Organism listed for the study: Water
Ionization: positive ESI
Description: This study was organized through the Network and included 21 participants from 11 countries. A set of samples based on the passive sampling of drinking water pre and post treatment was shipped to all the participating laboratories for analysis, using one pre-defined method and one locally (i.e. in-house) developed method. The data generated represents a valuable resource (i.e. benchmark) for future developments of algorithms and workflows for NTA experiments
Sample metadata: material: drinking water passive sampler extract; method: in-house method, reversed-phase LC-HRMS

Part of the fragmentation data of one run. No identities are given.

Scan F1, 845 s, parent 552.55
mz,intensity
75.025,28
89.058,22
117.072,36
133.086,23
135.081,9
177.111,14
286.197,8
286.219,100
287.215,21
288.220,9
327.195,8
328.270,34
329.272,13
346.274,54
346.285,43
347.270,13
347.283,18
348.275,8
368.254,15
399.154,12
438.167,8
438.179,13
440.165,9
495.377,13

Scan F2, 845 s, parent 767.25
mz,intensity
75.026,3
117.072,13
286.221,8
328.265,100
329.270,19
330.266,3
330.271,3
346.274,11
346.280,12
347.280,2
368.259,11
369.259,3
369.264,3
369.272,2

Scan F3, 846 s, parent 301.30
mz,intensity
74.041,3
75.026,52
76.025,9
77.022,2
88.059,3
118.028,2
242.228,18
242.248,2
243.233,5
286.219,100
286.243,3
287.220,42
288.220,7

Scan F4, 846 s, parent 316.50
mz,intensity
74.041,7
75.020,17
75.026,100
87.045,13
106.086,7
117.071,13
117.074,11
118.022,9
118.030,28
118.035,28
118.041,9
136.041,7
256.202,74
256.209,58
256.213,56
256.220,34
256.225,17
257.205,11
257.208,11
257.212,14
257.217,13
257.221,7
258.206,7
272.192,7
272.199,9
272.203,11
272.208,11
272.213,9
273.210,7
274.218,22
274.222,20
274.227,13
275.228,7
297.199,7
300.193,11
314.237,7

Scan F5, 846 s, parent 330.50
mz,intensity
75.026,100
76.026,28
77.023,11
117.073,28
118.074,4
242.231,22
243.230,2
286.219,37
287.222,15
288.215,3
288.220,4
328.265,8

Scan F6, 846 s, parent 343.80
mz,intensity
75.026,100
76.029,3
117.074,16
230.213,4
242.231,11
243.235,3
286.219,58
287.222,19
288.210,2
288.217,4
288.222,4
288.229,3
328.268,3

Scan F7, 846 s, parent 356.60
mz,intensity
74.043,13
75.026,100
81.031,8
87.044,8
117.076,29
117.083,7
118.031,45
128.087,7
242.226,8
256.193,12
256.211,69
257.212,17
274.213,18
275.216,8
282.186,8
286.226,80
287.229,7
300.205,7
328.260,12
352.274,32
352.288,27
352.303,18
353.294,15

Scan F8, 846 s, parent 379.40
mz,intensity
75.026,60
76.028,7
117.076,19
118.031,13
149.022,11
230.215,6
242.231,10
256.213,24
257.214,7
274.222,9
286.221,67
287.220,25
300.195,7
300.207,7
328.268,21
352.293,6
368.232,6
368.254,100
368.284,12
369.259,42
370.262,10

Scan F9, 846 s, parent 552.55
mz,intensity
71.084,6
75.025,26
89.059,18
117.073,38
133.087,23
177.110,11
286.221,100
287.222,21
304.226,7
328.268,36
328.288,11
329.268,11
346.277,47
347.281,13
368.262,21
399.152,8
438.173,9
440.177,9
495.399,12
512.402,10

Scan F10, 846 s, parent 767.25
mz,intensity
75.025,2
117.073,10
286.221,7
286.231,3
328.265,100
329.270,29
330.266,3
330.272,4
346.275,13
346.280,13
347.278,3
347.283,2
368.259,8

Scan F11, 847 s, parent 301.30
mz,intensity
71.085,4
74.042,3
74.045,2
75.025,67
76.026,4
77.024,2
88.057,5
88.061,3
118.031,3
242.230,19
242.234,16
242.245,4
243.223,2
243.227,4
243.234,5
243.238,4
286.218,100
286.244,3
287.221,28
287.226,24
288.204,3
288.221,8
288.231,6
288.236,3

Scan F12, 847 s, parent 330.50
mz,intensity
75.025,100
76.026,20
77.023,9
117.072,25
118.074,3
242.230,17
243.227,9
243.232,11
243.238,9
243.243,4
286.218,31
287.221,13
288.216,3
288.221,3
328.267,7

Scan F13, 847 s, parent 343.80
mz,intensity
75.025,100
76.026,4
117.072,21
230.210,3
230.214,4
242.230,11
286.218,60
287.221,19
288.216,4
288.221,4
328.267,3
328.272,3

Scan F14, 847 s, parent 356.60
mz,intensity
75.025,81
77.023,6
81.032,5
87.042,5
89.059,5
117.072,23
117.076,24
118.031,12
118.035,5
128.090,5
128.093,5
230.214,8
236.224,5
242.223,6
242.230,6
242.232,6
256.203,9
256.210,14
256.215,14
256.221,7
257.202,6
257.209,6
286.189,6
286.220,100
286.225,88
328.259,9
328.267,12
328.274,9
346.284,7
352.276,14
352.281,18
352.289,20
352.300,14
353.283,6
353.288,6
353.296,7

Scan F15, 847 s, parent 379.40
mz,intensity
71.085,5
75.024,56
76.025,7
117.072,20
118.032,7
149.022,7
256.212,13
286.220,59
287.219,17
288.219,5
328.261,18
329.264,7
338.338,6
352.279,8
368.264,100
368.294,5
369.242,10
369.263,34
370.261,10

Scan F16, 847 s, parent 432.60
mz,intensity
75.025,25
85.100,11
89.061,29
117.070,11
126.932,12
133.013,22
133.085,22
144.940,11
149.044,100
150.046,16
151.038,11
177.114,12
286.220,20
287.219,11
324.322,15
328.267,20
360.242,54
361.233,12
361.252,15
364.201,11
368.258,18

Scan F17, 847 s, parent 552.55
mz,intensity
75.024,20
89.059,18
117.073,37
133.082,18
177.114,9
230.207,6
248.024,7
262.039,6
286.216,100
287.216,22
327.202,7
328.267,33
329.269,10
346.274,37
346.302,7
347.277,12
368.266,18
399.159,10
438.178,8
495.385,9
512.416,8

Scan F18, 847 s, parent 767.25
mz,intensity
117.073,7
286.218,15
287.221,3
328.267,100
329.269,27
330.268,5
338.047,3
346.279,20
347.280,4
352.289,4
368.256,18
369.261,4
518.257,2

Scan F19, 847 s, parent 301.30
mz,intensity
71.086,3
71.089,3
74.041,4
74.043,3
75.026,75
76.027,6
76.030,3
77.023,2
88.057,3
118.031,2
118.033,2
242.215,3
242.228,18
242.232,19
242.248,2
243.228,4
243.232,4
243.236,4
286.218,100
287.224,31
287.241,6
288.210,4
288.214,7
288.222,9
288.226,8

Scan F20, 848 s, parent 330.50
mz,intensity
75.026,100
76.026,36
77.023,14
88.057,2
117.072,32
118.074,5
119.071,2
242.230,23
243.221,5
243.230,16
243.234,19
243.247,3
286.218,40
287.221,18
288.222,22
328.264,9

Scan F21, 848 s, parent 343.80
mz,intensity
75.026,100
76.026,4
117.074,19
230.216,4
242.230,9
286.218,54
287.221,18
288.217,4
328.267,3

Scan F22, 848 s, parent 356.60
mz,intensity
74.041,13
75.023,100
76.025,7
77.023,9
89.060,7
101.059,9
117.072,42
118.028,7
128.087,18
172.083,7
182.187,9
200.106,9
242.241,11
256.197,7
256.217,15
274.212,9
282.190,9
286.218,79
300.234,7
328.254,7
328.272,9
351.284,7
352.284,41
353.286,9

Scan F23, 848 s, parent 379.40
mz,intensity
69.069,4
75.026,48
76.024,4
76.030,5
81.068,4
89.060,4
117.072,20
118.034,4
149.025,7
242.237,4
256.206,6
286.218,50
286.240,11
287.226,19
288.219,5
328.269,17
329.264,7
338.335,6
352.289,8
368.234,5
368.259,100
368.288,4
369.264,25
370.254,9
370.270,8

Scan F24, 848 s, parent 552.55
mz,intensity
75.027,21
89.058,13
117.072,43
133.085,18
135.084,7
177.111,8
248.025,7
286.221,100
287.224,22
304.236,7
327.197,8
328.267,45
329.267,12
346.279,36
347.277,12
348.277,8
368.259,18
399.151,9
438.154,6
438.175,9
440.164,9
495.392,9
512.423,7

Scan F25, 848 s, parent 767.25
mz,intensity
75.026,3
117.074,12
286.221,8
328.264,100
329.269,24
330.268,4
330.279,3
338.053,2
346.276,15
346.292,4
347.280,3
368.259,10

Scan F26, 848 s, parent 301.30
mz,intensity
71.084,3
74.041,2
75.026,78
76.024,4
76.028,5
77.021,2
77.025,2
88.058,4
118.031,2
118.034,3
242.228,22
243.230,3
243.234,4
243.238,3
243.243,3
286.218,100
286.287,2
287.221,83
287.235,32
287.257,4
288.207,4
288.216,8
288.224,9
288.228,5
289.221,2

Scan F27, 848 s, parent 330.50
mz,intensity
75.026,100
76.026,31
77.023,12
88.058,2
117.072,28
118.074,5
242.230,20
243.234,2
286.218,39
287.221,16
288.214,10
288.221,14
328.266,8

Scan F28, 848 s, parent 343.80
mz,intensity
75.026,100
76.027,4
117.072,17
230.210,4
230.214,3
242.230,8
286.218,46
287.221,17
288.216,4
288.221,4
328.266,3
328.272,3

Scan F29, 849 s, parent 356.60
mz,intensity
71.086,5
75.027,87
76.027,8
77.022,5
81.035,7
89.058,6
89.062,6
101.062,5
117.068,16
117.072,40
117.081,8
128.085,7
128.092,7
149.048,5
173.083,6
182.189,5
230.212,8
230.214,8
236.211,5
242.221,6
242.228,10
242.232,11
242.238,7
242.241,7
286.218,100
286.223,92
300.233,8
328.259,11
328.272,16
328.279,9
346.273,7
346.284,7
352.265,6
352.276,19
352.286,23
352.294,13

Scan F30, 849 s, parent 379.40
mz,intensity
75.026,52
77.023,5
87.046,4
117.071,23
118.034,4
149.024,4
195.121,5
230.210,5
242.236,4
256.208,4
286.218,52
286.237,13
287.223,17
288.226,5
328.264,19
329.272,9
338.340,6
352.281,6
352.289,6
368.255,100
368.288,8
369.266,35
370.259,7
